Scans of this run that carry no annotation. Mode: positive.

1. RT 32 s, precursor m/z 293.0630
strong (>30%): 293.0633
medium (5-30%): 84.0809 247.1076

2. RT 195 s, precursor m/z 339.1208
strong (>30%): 339.1210
medium (5-30%): 276.1969
weak (<5%): 62.9139 84.0811 99.8924

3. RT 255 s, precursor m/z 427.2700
strong (>30%): 427.2671
medium (5-30%): 59.0058 81.0702 125.1233 143.9314 145.1006 171.1172 196.2281 355.2635 367.8940

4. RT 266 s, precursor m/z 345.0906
strong (>30%): 228.0481
medium (5-30%): 274.0523 345.0909
weak (<5%): 55.0609 327.0841

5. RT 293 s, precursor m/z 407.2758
strong (>30%): 53.9856 58.9431 78.9548 81.0701 95.0854 107.0858 109.1012 112.8985 133.1015 135.1173 145.1017 163.1488 173.1326 232.7539 309.0867 320.8182 335.2382 353.2501 371.2578 377.8055

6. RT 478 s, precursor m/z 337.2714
strong (>30%): 337.2708
medium (5-30%): 68.7222 72.6727 75.1994 80.8098 135.4410 189.0061 221.6662 248.6703
weak (<5%): 51.5608

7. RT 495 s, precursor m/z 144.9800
strong (>30%): 121.9662
medium (5-30%): 62.9295 103.9556
weak (<5%): 144.9819

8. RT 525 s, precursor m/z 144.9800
strong (>30%): 121.9663
medium (5-30%): 62.9295 103.9557
weak (<5%): 144.9824

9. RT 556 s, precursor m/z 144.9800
strong (>30%): 121.9663
medium (5-30%): 62.9295 103.9557
weak (<5%): 144.9824

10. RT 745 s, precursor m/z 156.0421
strong (>30%): 72.9374 113.9639 131.9741 156.0424
medium (5-30%): 74.0966 90.9478 114.9648 115.9633 132.9592 141.0956 142.9673
weak (<5%): 95.0223 108.9585

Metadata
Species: Mus musculus
Acquired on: Q Exactive
Material: feces
Method: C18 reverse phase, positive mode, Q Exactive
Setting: normal light:dark cycle
Social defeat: SD
Treatment: vehicle (borate-buffered saline)
Strain: C57BL/6N
Latitude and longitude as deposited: 40.10 N, 107.25 W
Time: day 62
Dataset: ONR Primary - Stool
